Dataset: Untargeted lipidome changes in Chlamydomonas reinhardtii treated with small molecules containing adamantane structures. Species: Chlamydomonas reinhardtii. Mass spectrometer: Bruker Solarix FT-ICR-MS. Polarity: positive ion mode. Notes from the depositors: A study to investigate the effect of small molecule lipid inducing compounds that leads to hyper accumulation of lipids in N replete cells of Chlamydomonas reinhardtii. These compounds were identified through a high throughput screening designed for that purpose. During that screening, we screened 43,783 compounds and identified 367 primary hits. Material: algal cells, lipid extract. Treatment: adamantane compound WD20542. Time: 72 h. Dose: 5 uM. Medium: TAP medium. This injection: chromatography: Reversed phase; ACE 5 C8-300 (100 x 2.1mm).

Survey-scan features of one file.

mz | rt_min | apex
774.533 | 24.65 | 1.6e7
774.475 | 24.66 | 7.9e6
1628.061 | 24.68 | 1.8e7
1533.942 | 24.69 | 1.4e7
290.535 | 24.71 | 1.4e7
871.023 | 24.73 | 8.9e6
290.526 | 24.74 | 1.9e7
1744.765 | 24.78 | 1.5e7
1742.885 | 24.79 | 8.1e7
435.798 | 24.79 | 4.4e7
871.500 | 24.80 | 1.0e9
871.553 | 24.80 | 2.5e8
1744.063 | 24.80 | 1.4e8
435.769 | 24.80 | 1.4e8
290.539 | 24.80 | 2.8e7
870.912 | 24.80 | 2.4e7
1741.149 | 24.80 | 1.4e7
436.294 | 24.80 | 1.1e7
871.055 | 24.80 | 1.0e7
872.477 | 24.81 | 3.1e8
1742.715 | 24.81 | 6.2e7
436.249 | 24.81 | 5.9e7
1741.743 | 24.81 | 4.6e7
1743.703 | 24.81 | 3.5e7
290.527 | 24.81 | 3.1e7
290.850 | 24.81 | 1.3e7
1742.272 | 24.81 | 1.3e7
290.509 | 24.81 | 1.3e7
870.980 | 24.81 | 1.0e7
218.140 | 24.81 | 9.6e6
1741.710 | 24.82 | 4.3e7
871.218 | 24.82 | 1.4e7
290.502 | 24.82 | 8.0e6
1742.470 | 24.83 | 4.4e7
871.683 | 24.83 | 1.7e7
290.857 | 24.83 | 9.6e6
217.886 | 24.83 | 8.1e6
873.529 | 24.84 | 4.0e7
872.407 | 24.88 | 6.7e7
871.661 | 24.89 | 1.4e7
1744.733 | 24.89 | 1.2e7
435.739 | 24.90 | 8.1e6
435.800 | 24.92 | 4.8e7
435.827 | 24.92 | 1.4e7
290.530 | 24.93 | 1.8e7
217.890 | 24.93 | 1.6e7
1491.023 | 24.93 | 1.0e7
1466.030 | 24.93 | 8.2e6
758.554 | 24.94 | 1.2e7
290.842 | 24.94 | 8.4e6
636.528 | 24.95 | 1.5e7
636.545 | 24.96 | 1.6e7
938.555 | 24.96 | 8.3e6
871.474 | 24.99 | 2.9e8
871.404 | 25.00 | 8.0e7
1231.032 | 25.00 | 1.4e7
435.809 | 25.01 | 1.5e7
938.653 | 25.01 | 8.6e6
435.777 | 25.02 | 3.0e7
758.536 | 25.02 | 1.5e7
577.509 | 25.02 | 1.3e7
290.521 | 25.02 | 9.3e6
732.502 | 25.03 | 1.7e7
612.517 | 25.03 | 8.2e6
733.542 | 25.04 | 1.6e7
706.546 | 25.05 | 3.5e7
612.530 | 25.07 | 1.4e7
732.525 | 25.09 | 5.2e7
743.492 | 25.09 | 9.4e6
706.450 | 25.10 | 9.4e6
612.545 | 25.13 | 2.1e7
1207.033 | 25.14 | 3.6e7
1206.751 | 25.14 | 1.0e7
732.537 | 25.15 | 5.0e7
706.493 | 25.17 | 1.2e7
1337.005 | 25.19 | 2.4e7
760.562 | 25.22 | 1.8e7
759.558 | 25.26 | 7.7e7
1484.006 | 25.26 | 6.2e7
1483.576 | 25.26 | 1.7e7
758.465 | 25.27 | 6.6e7
742.526 | 25.27 | 4.9e7
742.415 | 25.27 | 3.6e7
371.240 | 25.27 | 2.3e7
1485.924 | 25.27 | 1.9e7
371.260 | 25.27 | 1.1e7
742.464 | 25.29 | 7.4e7
742.496 | 25.29 | 7.1e7
371.252 | 25.29 | 1.2e7
379.768 | 25.32 | 3.3e7
742.367 | 25.32 | 1.6e7
816.555 | 25.32 | 1.4e7
759.468 | 25.33 | 4.3e7
252.873 | 25.33 | 1.2e7
189.645 | 25.33 | 9.9e6
758.520 | 25.34 | 4.0e8
758.580 | 25.34 | 1.1e8
379.281 | 25.34 | 6.7e7
758.421 | 25.34 | 5.1e7
816.605 | 25.34 | 1.5e7
